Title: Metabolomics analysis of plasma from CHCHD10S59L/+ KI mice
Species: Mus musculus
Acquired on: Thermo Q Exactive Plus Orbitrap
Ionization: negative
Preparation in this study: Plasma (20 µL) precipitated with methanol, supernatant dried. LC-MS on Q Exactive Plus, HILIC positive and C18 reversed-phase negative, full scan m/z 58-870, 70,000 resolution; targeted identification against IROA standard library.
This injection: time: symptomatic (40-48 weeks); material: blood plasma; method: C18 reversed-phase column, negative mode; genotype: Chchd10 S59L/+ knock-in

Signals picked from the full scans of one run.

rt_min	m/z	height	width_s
14.41	100.932	2.5e5	5
14.41	242.176	1.7e5	4
14.42	395.278	3.7e5	2
14.42	766.309	2.1e5	4
14.42	832.608	1.8e5	16
14.42	362.942	3.2e5	14
14.42	840.313	2.8e5	5
14.42	558.334	2.4e5	6
14.42	640.294	2.0e5	5
14.42	773.329	1.9e5	5
14.43	114.933	7.6e5	7
14.44	377.273	4.7e5	54
14.44	508.341	2.6e5	6
14.45	396.219	2.5e5	2
14.46	403.164	4.3e5	4
14.46	301.239	1.8e5	3
14.47	453.179	1.1e6	4
14.47	353.164	2.8e5	3
14.47	799.390	1.8e5	3
14.47	613.399	1.6e5	3
14.47	527.183	8.8e5	4
14.47	521.166	6.4e5	5
14.47	601.444	4.3e5	3
14.47	595.426	3.6e5	2
14.47	384.162	3.6e5	6
14.47	669.431	3.5e5	2
14.47	663.414	3.2e5	3
14.47	533.456	2.9e5	2
14.47	737.418	2.9e5	2
14.47	731.402	2.6e5	3
14.47	369.214	2.2e5	3
14.47	595.400	1.6e5	1
14.47	511.474	1.6e5	2
14.47	589.154	4.5e5	6
14.47	610.392	3.9e5	2
14.47	663.159	3.2e5	4
14.47	400.156	2.9e5	5
14.47	657.142	2.9e5	6
14.47	281.143	2.6e5	12
14.47	594.397	1.8e5	2
14.47	805.407	1.7e5	3
14.48	595.171	4.4e5	4
14.48	305.249	8.0e5	4
14.48	341.270	2.6e5	2
14.48	731.146	1.5e5	4
14.49	437.201	1.8e5	4
14.49	224.185	1.5e5	8
14.49	442.167	3.6e5	6
14.50	399.255	6.3e5	3
14.50	114.989	2.1e5	13
14.50	447.333	3.4e5	3
14.51	725.129	2.0e5	6
14.51	329.249	4.3e5	3
14.51	402.302	2.5e5	3
14.52	375.255	9.1e5	3
14.52	498.931	4.3e5	10
14.52	443.242	1.6e5	2
14.54	118.926	4.4e5	61
14.54	840.313	2.0e5	6
14.55	114.933	7.5e5	3
14.55	242.176	3.4e5	3
14.55	115.932	3.0e5	5
14.55	115.907	2.9e5	3
14.57	117.924	5.4e5	75
14.57	401.310	1.7e5	16
14.57	786.844	1.5e5	6
14.57	173.925	4.0e5	6
14.57	508.877	3.1e5	7
14.57	718.857	2.5e5	7
14.57	337.239	1.7e5	3
14.58	576.865	2.5e5	7
14.58	724.874	1.9e5	7
14.58	419.242	1.6e5	3
14.58	650.869	4.4e5	7
14.58	394.333	1.6e5	5
14.59	305.249	4.4e5	3
14.59	328.904	2.3e5	9
14.59	644.852	2.0e5	7
14.59	445.275	4.1e5	3
14.59	594.378	3.6e5	10
14.59	101.023	1.6e5	12
14.60	114.933	7.6e5	3
14.60	496.275	2.0e5	10
14.61	186.113	1.5e5	5
14.61	736.139	7.5e5	71
14.61	453.272	2.5e5	3
14.61	396.892	2.5e5	8
14.63	114.989	2.3e5	9
14.63	553.199	8.0e5	3
14.64	479.195	9.1e5	3
14.64	295.175	5.1e5	23
14.64	426.172	2.5e5	3
14.64	789.450	2.0e5	2
14.64	379.180	1.8e5	2
14.64	653.475	5.5e5	2
14.64	547.182	5.4e5	5
14.64	410.177	3.2e5	5
14.64	585.488	2.8e5	2
14.64	721.463	2.7e5	3
14.64	783.433	1.8e5	2
14.65	429.180	5.4e5	3
14.65	327.255	5.3e5	2
14.65	621.187	5.2e5	4
14.65	468.183	3.5e5	4
14.65	647.458	3.1e5	2
14.65	715.446	2.5e5	3
14.65	554.202	2.1e5	3
14.65	395.230	2.0e5	3
14.65	463.217	1.9e5	3
14.65	563.506	1.9e5	2
14.65	339.164	1.7e5	18
14.65	615.170	5.0e5	5
14.65	689.174	3.0e5	5
14.65	355.265	2.9e5	2
14.65	683.157	2.8e5	5
14.65	480.198	2.4e5	4
14.65	295.185	1.8e5	15
14.65	431.175	1.7e5	3
14.65	757.162	1.5e5	5
14.65	738.144	1.5e5	27
14.68	751.145	2.1e5	6
14.68	513.428	2.0e5	2
14.68	692.452	2.8e5	4
14.68	497.142	1.9e5	22
14.69	115.932	3.4e5	4
14.69	599.375	2.0e5	2
14.69	115.907	2.5e5	1
14.71	429.155	3.4e5	20
14.71	115.887	1.6e5	5
14.72	100.925	4.8e5	9
14.72	331.265	3.3e5	2
14.76	114.933	6.7e5	42
14.76	754.489	2.4e5	6
14.76	341.180	1.8e5	18
14.77	100.932	6.7e5	1
14.78	115.907	2.3e5	3
14.79	832.608	2.5e5	24
14.81	582.379	3.1e5	12
14.82	130.983	1.5e5	6
14.82	327.255	6.9e5	3
14.84	313.239	8.2e5	3
14.84	834.552	2.6e5	6
14.85	100.925	5.1e5	23
14.85	115.907	3.4e5	2
14.85	307.265	3.1e5	2
14.85	830.593	2.8e5	26
14.86	835.556	1.7e5	4
14.87	114.989	2.2e5	13
14.88	467.287	2.1e5	4
14.88	101.023	1.6e5	8
14.88	803.565	1.6e5	20
14.89	407.317	1.5e5	3
14.90	433.334	2.8e5	3
14.92	132.941	3.5e5	50
14.93	328.890	1.5e5	27
14.94	597.306	1.9e5	19
14.94	101.023	1.5e5	7
14.95	353.270	3.8e5	3
14.95	802.562	2.8e5	24
14.96	173.925	4.4e5	23
14.98	339.254	1.9e5	3
14.98	355.322	5.5e5	3
14.98	145.923	3.2e5	25
15.00	712.840	2.2e5	23
15.00	804.577	1.9e5	25
15.01	496.275	1.7e5	19
15.02	654.306	2.6e5	21
15.03	833.612	1.5e5	22
15.04	653.303	7.8e5	19
15.04	786.844	2.4e5	17
15.04	724.874	3.0e5	18
15.04	114.989	2.3e5	8
15.04	780.827	2.0e5	6
15.05	644.852	3.1e5	22
15.05	854.832	1.6e5	5
15.06	792.862	1.6e5	6
15.06	75.007	1.8e5	28
15.08	413.223	6.9e5	4
15.08	821.148	1.6e5	6
15.09	555.215	5.8e5	3
15.09	481.210	5.1e5	4
15.09	617.185	4.6e5	4
15.09	685.173	3.0e5	5
15.09	449.295	1.9e5	2
15.09	419.240	9.9e5	3
15.09	487.227	6.6e5	3
15.09	623.202	3.7e5	3
15.09	329.270	1.9e5	3
15.09	666.454	1.6e5	2
15.10	470.198	4.4e5	4
15.10	431.195	4.3e5	3
15.10	549.198	4.3e5	4
15.10	691.190	3.5e5	3
15.10	412.193	2.6e5	5
15.10	753.160	2.6e5	5
15.10	759.178	2.2e5	3
15.10	428.188	4.1e5	3
15.10	515.122	2.5e5	13
15.10	381.195	1.8e5	2
15.11	114.989	2.0e5	6
